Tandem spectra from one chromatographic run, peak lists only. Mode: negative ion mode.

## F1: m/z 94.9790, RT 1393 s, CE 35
Mass;rel. int.
76.968;100
76.988;1
77.968;1
94.979;51

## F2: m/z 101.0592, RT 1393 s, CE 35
Mass;rel. int.
56.994;100
60.992;52
61.987;3
73.028;2
99.041;5
101.059;84

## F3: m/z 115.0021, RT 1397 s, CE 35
Mass;rel. int.
53.917;3
55.006;3
55.965;3
68.994;11
71.012;100
71.049;8
90.920;3
115.003;7

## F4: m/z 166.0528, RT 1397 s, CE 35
Mass;rel. int.
68.994;7
79.956;34
80.963;3
122.966;1
166.053;100

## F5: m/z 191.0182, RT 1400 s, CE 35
Mass;rel. int.
78.886;11
85.028;29
87.007;82
111.007;100
129.017;17
154.814;13
166.053;26

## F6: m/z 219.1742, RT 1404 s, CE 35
Mass;rel. int.
219.094;1
219.129;1
219.174;100
219.209;1
219.267;1

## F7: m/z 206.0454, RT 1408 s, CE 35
Mass;rel. int.
67.025;2
79.955;5
118.870;3
166.053;100

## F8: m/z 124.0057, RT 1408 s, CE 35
Mass;rel. int.
52.649;26
58.355;26
59.471;22
65.387;20
69.049;23
82.275;23
83.831;21
124.006;100

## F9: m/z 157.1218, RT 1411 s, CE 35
Mass;rel. int.
90.970;4
113.059;10
129.054;2
134.972;4
157.122;100

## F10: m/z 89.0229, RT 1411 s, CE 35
Mass;rel. int.
65.969;3
81.641;4
89.023;100

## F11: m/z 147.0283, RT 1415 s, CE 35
Mass;rel. int.
53.950;48
99.894;61
103.058;65
147.028;100

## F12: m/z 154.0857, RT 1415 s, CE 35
Mass;rel. int.
53.143;5
61.824;5
89.719;6
92.846;7
102.270;7
109.943;7
118.552;7
154.086;100

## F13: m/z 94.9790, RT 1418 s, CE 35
Mass;rel. int.
76.968;100
94.979;51

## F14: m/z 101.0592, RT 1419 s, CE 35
Mass;rel. int.
54.000;1
56.994;86
60.992;50
61.987;1
65.898;2
69.895;2
73.028;2
78.015;1
99.041;5
101.059;100

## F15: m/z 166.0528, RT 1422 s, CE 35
Mass;rel. int.
68.994;7
79.956;36
80.964;3
122.966;1
166.053;100

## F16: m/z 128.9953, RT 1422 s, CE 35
Mass;rel. int.
58.992;81
68.994;66
85.028;6
107.849;3
128.995;100

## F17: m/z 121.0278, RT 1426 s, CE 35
Mass;rel. int.
79.956;12
93.033;18
94.028;7
94.991;84
121.028;100

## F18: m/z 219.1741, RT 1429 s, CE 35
Mass;rel. int.
219.116;1
219.174;100
219.209;1
219.258;1

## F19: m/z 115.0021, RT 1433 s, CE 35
Mass;rel. int.
59.012;4
63.001;3
68.994;12
71.012;100
71.049;12
115.002;6

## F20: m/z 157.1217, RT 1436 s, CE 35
Mass;rel. int.
66.080;2
113.059;12
157.122;100

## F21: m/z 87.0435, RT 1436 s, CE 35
Mass;rel. int.
51.679;3
60.576;3
70.722;4
71.681;4
87.044;100

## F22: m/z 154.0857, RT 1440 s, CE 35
Mass;rel. int.
52.831;4
68.218;4
73.847;5
74.169;4
75.621;5
90.171;4
91.241;5
150.482;4
154.086;100

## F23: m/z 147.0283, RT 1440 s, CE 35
Mass;rel. int.
59.947;62
124.832;84
147.028;100

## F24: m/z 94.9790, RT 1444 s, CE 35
Mass;rel. int.
76.968;100
77.968;1
94.979;55

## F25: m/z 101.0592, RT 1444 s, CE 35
Mass;rel. int.
56.994;81
60.992;42
73.028;2
73.039;2
93.963;2
99.041;5
101.059;100

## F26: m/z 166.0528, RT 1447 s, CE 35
Mass;rel. int.
68.994;6
79.956;36
80.964;3
122.966;1
166.053;100

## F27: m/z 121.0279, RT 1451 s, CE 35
Mass;rel. int.
79.956;8
93.033;20
94.991;45
121.028;100

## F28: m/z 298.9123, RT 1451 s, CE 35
Mass;rel. int.
214.913;18
232.924;10
280.902;100
298.912;15

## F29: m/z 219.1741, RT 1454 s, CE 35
Mass;rel. int.
219.095;1
219.115;1
219.139;1
219.174;100
219.219;1
219.266;1

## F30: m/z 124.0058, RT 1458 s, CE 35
Mass;rel. int.
86.959;26
124.006;100

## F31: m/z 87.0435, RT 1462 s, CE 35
Mass;rel. int.
50.730;3
51.000;4
70.144;4
87.044;100

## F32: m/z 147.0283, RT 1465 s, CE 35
Mass;rel. int.
53.140;41
81.716;48
82.940;46
91.243;64
147.028;100

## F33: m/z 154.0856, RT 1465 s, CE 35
Mass;rel. int.
65.935;4
85.049;5
89.993;6
154.086;100

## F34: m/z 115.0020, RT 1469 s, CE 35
Mass;rel. int.
68.994;8
71.012;100
71.049;12
74.108;4
115.002;6

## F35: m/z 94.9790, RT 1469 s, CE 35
Mass;rel. int.
76.968;100
94.979;56

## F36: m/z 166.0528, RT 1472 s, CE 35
Mass;rel. int.
68.994;6
79.956;33
80.964;2
122.966;1
166.053;100

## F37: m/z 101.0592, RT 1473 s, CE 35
Mass;rel. int.
56.994;69
60.992;37
73.028;2
82.067;2
92.049;2
99.041;3
101.059;100

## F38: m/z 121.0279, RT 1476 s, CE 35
Mass;rel. int.
79.956;7
93.033;10
94.028;7
94.991;31
121.028;100

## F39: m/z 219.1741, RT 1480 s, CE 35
Mass;rel. int.
219.092;1
219.115;1
219.174;100
219.219;1
219.268;1

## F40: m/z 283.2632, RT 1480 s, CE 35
Mass;rel. int.
73.040;1
283.263;100

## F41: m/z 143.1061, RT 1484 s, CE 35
Mass;rel. int.
58.944;6
78.998;9
84.020;6
86.119;7
99.044;33
99.080;8
122.830;7
143.106;100

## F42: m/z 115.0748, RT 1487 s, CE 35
Mass;rel. int.
59.012;5
63.989;4
68.994;11
71.012;100
71.049;13
74.023;3
115.075;39

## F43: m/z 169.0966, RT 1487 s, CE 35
Mass;rel. int.
65.976;2
71.012;6
99.883;2
103.945;2
125.095;8
134.138;2
169.097;100

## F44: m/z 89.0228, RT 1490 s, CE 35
Mass;rel. int.
62.000;4
73.010;6
89.023;100

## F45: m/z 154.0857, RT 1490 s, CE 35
Mass;rel. int.
92.897;5
110.060;10
111.031;6
127.075;8
154.086;100

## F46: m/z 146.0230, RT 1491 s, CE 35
Mass;rel. int.
60.425;74
69.252;71
69.584;71
70.415;63
73.456;73
85.028;100
87.007;98

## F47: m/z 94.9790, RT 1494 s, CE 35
Mass;rel. int.
76.968;100
94.979;58

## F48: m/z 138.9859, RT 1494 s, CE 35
Mass;rel. int.
73.028;53
78.957;46
81.903;20
86.021;15
113.934;100

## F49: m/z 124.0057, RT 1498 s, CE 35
Mass;rel. int.
56.912;51
67.094;49
85.106;52
124.006;100

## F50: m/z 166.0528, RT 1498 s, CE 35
Mass;rel. int.
68.994;6
79.956;35
80.964;4
122.966;1
166.053;100

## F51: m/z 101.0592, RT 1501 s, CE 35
Mass;rel. int.
56.994;77
60.992;44
99.041;3
101.059;100

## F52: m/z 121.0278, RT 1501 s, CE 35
Mass;rel. int.
79.956;14
93.033;21
94.991;13
121.028;100

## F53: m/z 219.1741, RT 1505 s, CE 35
Mass;rel. int.
219.094;1
219.114;1
219.131;1
219.174;100
219.266;1

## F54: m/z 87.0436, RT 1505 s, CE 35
Mass;rel. int.
71.139;4
82.074;5
87.044;100

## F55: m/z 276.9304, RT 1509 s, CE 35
Mass;rel. int.
50.041;3
119.889;4
240.910;8
258.919;25
276.930;100

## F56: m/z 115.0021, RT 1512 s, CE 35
Mass;rel. int.
59.012;5
68.994;13
71.012;100
71.049;15
115.002;12

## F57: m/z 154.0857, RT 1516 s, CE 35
Mass;rel. int.
91.423;6
119.175;6
126.287;5
127.025;8
141.229;7
154.086;100

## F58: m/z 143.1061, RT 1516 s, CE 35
Mass;rel. int.
66.895;6
78.998;13
99.033;6
99.043;27
143.106;100

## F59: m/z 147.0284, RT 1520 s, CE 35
Mass;rel. int.
52.382;42
57.298;39
68.095;48
68.206;44
69.651;46
70.418;39
72.861;44
85.322;57
147.027;100

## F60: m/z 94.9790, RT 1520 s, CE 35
Mass;rel. int.
76.968;100
94.979;66

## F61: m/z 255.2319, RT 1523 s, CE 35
Mass;rel. int.
254.915;1
255.124;1
255.232;100
255.253;2

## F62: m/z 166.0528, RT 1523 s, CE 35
Mass;rel. int.
68.994;6
79.956;35
80.964;3
122.966;1
166.053;100

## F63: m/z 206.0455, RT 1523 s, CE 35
Mass;rel. int.
65.011;2
79.956;7
80.889;2
81.903;2
82.924;2
86.087;2
98.005;3
166.053;100
166.075;3

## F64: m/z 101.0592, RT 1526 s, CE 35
Mass;rel. int.
56.994;81
60.992;40
99.041;4
101.059;100

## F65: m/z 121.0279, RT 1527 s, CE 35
Mass;rel. int.
60.231;6
93.033;17
94.991;19
104.427;7
121.028;100

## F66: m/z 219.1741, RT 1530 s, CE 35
Mass;rel. int.
219.093;1
219.116;1
219.138;1
219.174;100
219.220;1
219.246;1
219.268;1

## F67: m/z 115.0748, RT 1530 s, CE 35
Mass;rel. int.
59.012;5
68.994;11
71.012;100
71.049;8
73.874;4
115.075;37

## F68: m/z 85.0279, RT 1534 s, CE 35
Mass;rel. int.
53.965;8
60.980;9
61.932;12
85.028;100

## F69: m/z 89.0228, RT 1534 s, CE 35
Mass;rel. int.
59.012;4
73.010;9
89.023;100

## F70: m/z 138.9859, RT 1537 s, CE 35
Mass;rel. int.
73.028;35
78.958;52
85.963;20
96.014;22
104.993;20
113.933;100

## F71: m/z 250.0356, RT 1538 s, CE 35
Mass;rel. int.
74.039;2
79.956;3
127.960;2
166.053;100

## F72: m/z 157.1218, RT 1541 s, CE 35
Mass;rel. int.
90.970;3
113.060;15
143.076;3
157.122;100

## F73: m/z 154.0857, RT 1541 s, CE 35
Mass;rel. int.
70.877;5
85.003;5
110.060;6
127.024;11
127.075;7
154.086;100

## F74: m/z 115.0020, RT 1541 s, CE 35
Mass;rel. int.
59.012;4
68.994;12
71.012;100
71.049;8
78.061;3
87.055;3
98.932;3
115.002;7

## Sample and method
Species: Mus musculus
Mass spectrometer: Thermo Q Exactive Orbitrap
Preparation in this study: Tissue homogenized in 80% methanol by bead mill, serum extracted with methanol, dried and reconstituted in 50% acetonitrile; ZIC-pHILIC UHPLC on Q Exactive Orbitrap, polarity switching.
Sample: time: embryonic day 12; material: fetal brain; treatment: 13C-glucose infusion of dam for 3 hours; genotype: wild type dam; health: normal pregnancy (euglycemic)
Project: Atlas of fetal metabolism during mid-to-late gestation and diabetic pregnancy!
